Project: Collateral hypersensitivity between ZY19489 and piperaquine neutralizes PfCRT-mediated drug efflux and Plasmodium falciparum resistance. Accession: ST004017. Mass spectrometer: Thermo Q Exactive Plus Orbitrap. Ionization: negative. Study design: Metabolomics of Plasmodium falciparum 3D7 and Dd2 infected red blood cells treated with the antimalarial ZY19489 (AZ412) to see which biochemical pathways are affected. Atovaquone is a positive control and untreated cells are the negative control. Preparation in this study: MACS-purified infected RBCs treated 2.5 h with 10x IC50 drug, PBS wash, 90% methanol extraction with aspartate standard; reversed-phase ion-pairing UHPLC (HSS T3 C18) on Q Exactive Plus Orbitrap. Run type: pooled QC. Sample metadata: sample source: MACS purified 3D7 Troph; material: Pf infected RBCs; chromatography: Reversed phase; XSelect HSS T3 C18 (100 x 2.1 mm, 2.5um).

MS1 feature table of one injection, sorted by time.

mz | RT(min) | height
417.291 | 21.06 | 7.3e4
410.257 | 21.06 | 6.9e4
501.667 | 21.06 | 6.7e4
526.424 | 21.06 | 6.6e4
413.340 | 21.07 | 3.8e5
269.213 | 21.07 | 3.0e5
262.182 | 21.07 | 1.5e5
257.213 | 21.07 | 1.2e5
429.291 | 21.07 | 6.3e4
486.357 | 21.07 | 6.2e4
420.303 | 21.07 | 5.3e4
512.445 | 21.08 | 3.8e5
429.372 | 21.08 | 2.4e5
376.264 | 21.08 | 2.0e5
459.338 | 21.08 | 1.3e5
378.261 | 21.08 | 6.8e4
517.367 | 21.08 | 6.5e4
463.333 | 21.08 | 6.3e4
365.248 | 21.08 | 5.9e4
299.235 | 21.09 | 3.0e5
459.233 | 21.09 | 7.7e4
330.222 | 21.09 | 5.7e4
440.315 | 21.09 | 5.3e4
457.403 | 21.10 | 4.1e5
499.377 | 21.10 | 2.4e5
431.343 | 21.10 | 1.9e5
418.371 | 21.10 | 1.4e5
475.333 | 21.10 | 1.0e5
391.335 | 21.10 | 8.3e4
403.335 | 21.10 | 7.1e4
525.393 | 21.10 | 5.7e4
290.214 | 21.11 | 1.1e5
417.299 | 21.11 | 1.0e5
276.198 | 21.11 | 7.0e4
344.265 | 21.11 | 5.6e4
295.204 | 21.11 | 5.5e4
387.244 | 21.12 | 9.8e4
412.292 | 21.12 | 7.4e4
454.331 | 21.12 | 6.8e4
440.259 | 21.12 | 6.7e4
461.325 | 21.13 | 9.4e4
297.256 | 21.13 | 8.5e4
343.298 | 21.14 | 3.9e5
344.282 | 21.14 | 1.4e5
335.191 | 21.14 | 1.0e5
414.336 | 21.14 | 9.6e4
510.419 | 21.14 | 8.6e4
420.278 | 21.14 | 7.5e4
291.198 | 21.14 | 7.1e4
469.439 | 21.14 | 6.4e4
421.287 | 21.14 | 5.7e4
445.330 | 21.14 | 5.5e4
376.234 | 21.14 | 5.4e4
433.322 | 21.14 | 5.4e4
425.341 | 21.15 | 4.2e5
447.338 | 21.15 | 1.6e5
386.272 | 21.15 | 1.1e5
376.272 | 21.15 | 9.8e4
299.214 | 21.15 | 5.6e4
399.361 | 21.16 | 4.7e5
461.379 | 21.16 | 1.3e5
487.358 | 21.16 | 9.4e4
465.408 | 21.16 | 7.7e4
552.477 | 21.16 | 7.5e4
406.346 | 21.16 | 5.3e4
261.189 | 21.18 | 1.2e5
305.196 | 21.18 | 9.1e4
281.175 | 21.18 | 8.7e4
496.377 | 21.18 | 7.7e4
484.403 | 21.18 | 7.1e4
372.277 | 21.18 | 6.2e4
619.292 | 21.18 | 5.4e4
330.230 | 21.19 | 1.8e5
467.387 | 21.19 | 1.7e5
448.309 | 21.19 | 1.1e5
433.217 | 21.19 | 8.7e4
320.201 | 21.19 | 7.3e4
422.341 | 21.19 | 7.0e4
464.351 | 21.19 | 6.5e4
442.367 | 21.19 | 5.5e4
465.335 | 21.20 | 4.4e5
323.236 | 21.20 | 3.1e5
271.229 | 21.20 | 2.0e5
377.259 | 21.20 | 2.0e5
500.409 | 21.20 | 9.6e4
599.361 | 21.20 | 7.1e4
497.362 | 21.20 | 6.9e4
433.358 | 21.20 | 6.5e4
476.365 | 21.20 | 5.9e4
501.393 | 21.20 | 5.8e4
653.304 | 21.21 | 3.0e5
568.472 | 21.21 | 5.9e4
458.370 | 21.21 | 5.3e4
435.325 | 21.22 | 1.0e5
452.304 | 21.22 | 9.7e4
474.398 | 21.23 | 2.3e5
519.401 | 21.23 | 2.0e5
514.675 | 21.23 | 8.4e4
457.359 | 21.23 | 7.7e4
544.270 | 21.23 | 6.4e4
345.258 | 21.24 | 5.1e5
389.266 | 21.24 | 3.6e5
373.264 | 21.24 | 3.0e5
457.367 | 21.24 | 1.9e5
388.269 | 21.24 | 1.8e5
509.364 | 21.24 | 1.7e5
495.381 | 21.24 | 1.4e5
518.404 | 21.24 | 1.1e5
344.261 | 21.24 | 1.0e5
367.218 | 21.24 | 9.2e4
387.325 | 21.24 | 7.6e4
379.229 | 21.24 | 7.6e4
365.282 | 21.25 | 3.4e5
415.356 | 21.25 | 2.9e5
365.244 | 21.25 | 8.1e4
593.529 | 21.25 | 7.4e4
493.403 | 21.25 | 6.3e4
384.277 | 21.26 | 1.4e5
471.418 | 21.26 | 9.6e4
487.377 | 21.26 | 8.6e4
520.270 | 21.26 | 6.7e4
337.237 | 21.27 | 1.6e5
378.339 | 21.27 | 1.3e5
416.314 | 21.27 | 9.8e4
424.309 | 21.27 | 9.5e4
333.246 | 21.27 | 8.4e4
556.472 | 21.27 | 7.5e4
406.304 | 21.27 | 7.5e4
399.267 | 21.27 | 5.4e4
334.242 | 21.28 | 3.9e5
377.253 | 21.28 | 3.4e5
424.345 | 21.28 | 3.0e5
414.316 | 21.28 | 2.8e5
404.307 | 21.28 | 2.3e5
316.255 | 21.28 | 2.1e5
430.330 | 21.28 | 2.1e5
351.222 | 21.28 | 1.6e5
368.330 | 21.28 | 1.4e5
443.351 | 21.28 | 1.3e5
338.272 | 21.28 | 1.1e5
634.581 | 21.28 | 1.0e5
414.336 | 21.28 | 1.0e5
610.592 | 21.28 | 7.9e4
381.314 | 21.28 | 6.7e4
463.333 | 21.28 | 6.6e4
651.571 | 21.28 | 6.5e4
466.392 | 21.28 | 5.5e4
624.571 | 21.28 | 5.2e4
429.299 | 21.29 | 4.8e5
453.335 | 21.29 | 4.1e5
361.259 | 21.29 | 2.8e5
484.377 | 21.29 | 1.6e5
361.251 | 21.29 | 1.3e5
405.254 | 21.29 | 9.9e4
417.334 | 21.29 | 7.4e4
415.283 | 21.29 | 6.4e4
472.341 | 21.29 | 6.4e4
412.393 | 21.29 | 6.4e4
499.433 | 21.29 | 5.4e4
444.346 | 21.30 | 2.3e5
376.272 | 21.30 | 2.0e5
427.356 | 21.30 | 1.3e5
368.282 | 21.30 | 1.2e5
360.263 | 21.30 | 1.2e5
258.208 | 21.30 | 1.1e5
401.260 | 21.30 | 7.5e4
524.409 | 21.30 | 6.5e4
559.360 | 21.30 | 5.7e4
485.361 | 21.30 | 3.1e5
719.490 | 21.30 | 6.0e4
403.319 | 21.31 | 1.4e5
420.302 | 21.31 | 9.4e4
870.406 | 21.32 | 1.9e5
299.235 | 21.32 | 1.6e5
417.222 | 21.32 | 9.5e4
596.528 | 21.32 | 8.0e4
466.367 | 21.32 | 7.2e4
433.310 | 21.33 | 4.9e5
386.293 | 21.33 | 4.2e5
650.141 | 21.33 | 2.4e5
477.318 | 21.33 | 2.4e5
710.153 | 21.33 | 2.3e5
374.235 | 21.33 | 2.0e5
476.321 | 21.33 | 1.2e5
375.267 | 21.33 | 1.1e5
613.544 | 21.33 | 1.0e5
411.244 | 21.33 | 7.7e4
299.224 | 21.33 | 7.5e4
428.340 | 21.33 | 6.2e4
570.171 | 21.33 | 5.5e4
438.325 | 21.33 | 5.5e4
672.191 | 21.34 | 5.2e5
790.129 | 21.34 | 4.8e5
493.330 | 21.34 | 3.8e5
391.275 | 21.34 | 3.3e5
660.170 | 21.34 | 2.4e5
455.315 | 21.34 | 2.2e5
630.180 | 21.34 | 1.5e5
489.279 | 21.34 | 1.3e5
702.217 | 21.34 | 1.2e5
510.429 | 21.34 | 1.1e5
668.173 | 21.34 | 9.0e4
578.493 | 21.34 | 7.7e4
696.168 | 21.34 | 6.4e4
469.286 | 21.34 | 6.2e4
986.464 | 21.34 | 5.9e4
644.196 | 21.35 | 4.2e5
403.298 | 21.35 | 3.0e5
623.170 | 21.35 | 5.6e4
461.341 | 21.35 | 5.3e4
399.361 | 21.36 | 3.2e5
615.173 | 21.36 | 1.3e5
269.213 | 21.37 | 4.6e5
406.262 | 21.37 | 8.8e4
570.154 | 21.37 | 8.3e4
393.314 | 21.38 | 2.8e5
972.474 | 21.38 | 2.2e5
472.414 | 21.38 | 1.3e5
433.330 | 21.38 | 1.1e5
533.434 | 21.38 | 5.3e4
812.111 | 21.38 | 5.3e4
511.377 | 21.39 | 1.2e5
471.313 | 21.39 | 8.1e4
424.356 | 21.39 | 6.2e4
448.356 | 21.39 | 5.4e4
677.185 | 21.39 | 5.4e4
371.329 | 21.40 | 1.7e5
470.317 | 21.40 | 6.4e4
313.251 | 21.40 | 5.9e4
393.280 | 21.41 | 4.5e5
306.209 | 21.41 | 3.6e5
401.340 | 21.42 | 2.5e5
404.312 | 21.42 | 9.9e4
420.277 | 21.42 | 5.8e4
584.456 | 21.42 | 5.6e4
465.335 | 21.43 | 4.7e5
407.270 | 21.43 | 2.2e5
445.355 | 21.43 | 1.8e5
537.393 | 21.43 | 1.2e5
361.272 | 21.43 | 8.2e4
339.303 | 21.43 | 7.8e4
464.376 | 21.43 | 5.3e4
403.276 | 21.44 | 1.3e5
341.282 | 21.44 | 1.3e5
550.461 | 21.44 | 7.4e4
403.308 | 21.45 | 4.9e5
416.304 | 21.45 | 9.4e4
499.341 | 21.45 | 6.9e4
542.456 | 21.46 | 1.2e5
374.257 | 21.46 | 1.1e5
364.299 | 21.46 | 5.7e4
573.376 | 21.46 | 5.6e4
474.398 | 21.47 | 5.5e5
519.401 | 21.47 | 4.9e5
771.687 | 21.47 | 3.9e5
337.207 | 21.47 | 3.8e5
509.364 | 21.47 | 3.3e5
518.405 | 21.47 | 2.3e5
406.304 | 21.47 | 7.9e4
363.267 | 21.47 | 7.7e4
372.314 | 21.47 | 7.1e4
502.388 | 21.47 | 6.9e4
374.293 | 21.47 | 5.8e4
407.330 | 21.48 | 4.8e5
495.380 | 21.48 | 2.8e5
334.242 | 21.48 | 2.2e5
404.307 | 21.48 | 2.2e5
378.249 | 21.48 | 1.8e5
377.253 | 21.48 | 1.0e5
306.245 | 21.48 | 8.9e4
630.534 | 21.48 | 6.5e4
827.761 | 21.48 | 6.1e4
333.246 | 21.48 | 5.5e4
484.330 | 21.48 | 5.5e4
415.356 | 21.49 | 2.8e5
471.346 | 21.49 | 1.3e5
361.189 | 21.49 | 1.1e5
445.322 | 21.50 | 2.0e5
309.256 | 21.50 | 1.3e5
512.409 | 21.50 | 8.0e4
417.309 | 21.50 | 6.7e4
373.309 | 21.50 | 5.7e4
442.338 | 21.50 | 5.5e4
304.229 | 21.51 | 1.5e5
290.214 | 21.51 | 1.2e5
597.307 | 21.51 | 7.0e4
424.328 | 21.51 | 5.9e4
307.196 | 21.52 | 4.9e5
653.304 | 21.52 | 4.1e5
373.264 | 21.52 | 1.8e5
412.321 | 21.52 | 1.0e5
528.477 | 21.53 | 2.8e5
489.279 | 21.53 | 1.1e5
507.382 | 21.53 | 8.2e4
539.445 | 21.53 | 6.9e4
495.346 | 21.54 | 2.5e5
485.223 | 21.54 | 1.0e5
501.356 | 21.54 | 5.4e4
431.306 | 21.54 | 5.4e4
330.267 | 21.55 | 8.2e4
342.266 | 21.56 | 1.7e5
467.387 | 21.56 | 1.2e5
487.264 | 21.56 | 1.2e5
457.359 | 21.56 | 6.9e4
313.240 | 21.57 | 9.6e4
332.225 | 21.57 | 8.5e4
468.335 | 21.57 | 6.4e4
421.382 | 21.57 | 5.8e4
522.286 | 21.57 | 5.7e4
492.408 | 21.58 | 2.0e5
418.294 | 21.58 | 8.2e4
458.362 | 21.59 | 5.8e4
441.371 | 21.60 | 1.6e5
485.434 | 21.60 | 1.3e5
500.409 | 21.60 | 9.6e4
401.304 | 21.61 | 4.7e5
271.229 | 21.61 | 4.2e5
433.358 | 21.61 | 2.6e5
443.387 | 21.61 | 1.8e5
397.382 | 21.61 | 1.4e5
483.275 | 21.61 | 8.0e4
367.360 | 21.61 | 7.4e4
349.251 | 21.61 | 7.2e4
582.451 | 21.61 | 7.0e4
460.377 | 21.61 | 6.0e4
568.508 | 21.62 | 4.4e5
395.366 | 21.62 | 1.8e5
611.156 | 21.62 | 1.3e5
552.404 | 21.62 | 8.0e4
487.397 | 21.62 | 8.0e4
465.306 | 21.63 | 1.6e5
785.702 | 21.63 | 7.5e4
783.698 | 21.63 | 6.8e4
407.270 | 21.63 | 5.7e4
366.228 | 21.64 | 5.7e4
346.242 | 21.65 | 4.3e5
390.249 | 21.65 | 2.6e5
389.253 | 21.65 | 1.3e5
663.571 | 21.65 | 1.0e5
547.432 | 21.65 | 6.3e4
554.456 | 21.66 | 1.9e5
381.233 | 21.66 | 1.9e5
345.245 | 21.66 | 8.9e4
423.361 | 21.66 | 6.2e4
424.346 | 21.67 | 5.3e5
414.317 | 21.67 | 5.3e5
806.739 | 21.67 | 4.4e5
855.792 | 21.67 | 3.8e5
378.339 | 21.67 | 2.9e5
416.314 | 21.67 | 1.7e5
503.425 | 21.67 | 1.4e5
877.773 | 21.67 | 1.4e5
466.392 | 21.67 | 1.3e5
625.339 | 21.67 | 9.9e4
759.668 | 21.67 | 9.6e4
561.408 | 21.67 | 8.8e4
485.351 | 21.67 | 7.3e4
560.412 | 21.67 | 7.2e4
420.278 | 21.67 | 6.7e4
630.526 | 21.67 | 6.7e4
605.492 | 21.67 | 6.6e4
604.419 | 21.67 | 6.4e4
586.519 | 21.67 | 5.6e4
466.309 | 21.67 | 5.3e4
459.338 | 21.68 | 1.5e5
449.340 | 21.68 | 9.8e4
493.402 | 21.68 | 7.1e4
531.424 | 21.68 | 6.9e4
286.240 | 21.69 | 3.8e5
441.407 | 21.69 | 1.3e5
769.506 | 21.69 | 8.7e4
392.265 | 21.69 | 8.6e4
348.258 | 21.69 | 7.2e4
357.314 | 21.70 | 1.8e5
427.380 | 21.70 | 1.5e5
765.687 | 21.70 | 5.4e4
416.285 | 21.71 | 1.6e5
460.291 | 21.71 | 1.3e5
417.335 | 21.71 | 1.1e5
510.429 | 21.71 | 6.8e4
470.398 | 21.72 | 1.3e5
510.418 | 21.72 | 7.1e4
459.295 | 21.72 | 6.4e4
743.490 | 21.72 | 6.2e4
395.246 | 21.73 | 1.5e5
452.340 | 21.73 | 7.8e4
478.392 | 21.73 | 6.8e4
468.383 | 21.73 | 6.4e4
597.307 | 21.74 | 3.3e5
486.393 | 21.74 | 2.7e5
481.367 | 21.74 | 2.1e5
373.272 | 21.74 | 1.5e5
338.272 | 21.74 | 1.4e5
443.313 | 21.74 | 1.3e5
297.281 | 21.74 | 7.4e4
473.398 | 21.74 | 6.2e4
426.372 | 21.74 | 6.1e4
421.346 | 21.74 | 5.7e4
399.306 | 21.75 | 2.5e5
297.245 | 21.75 | 2.4e5
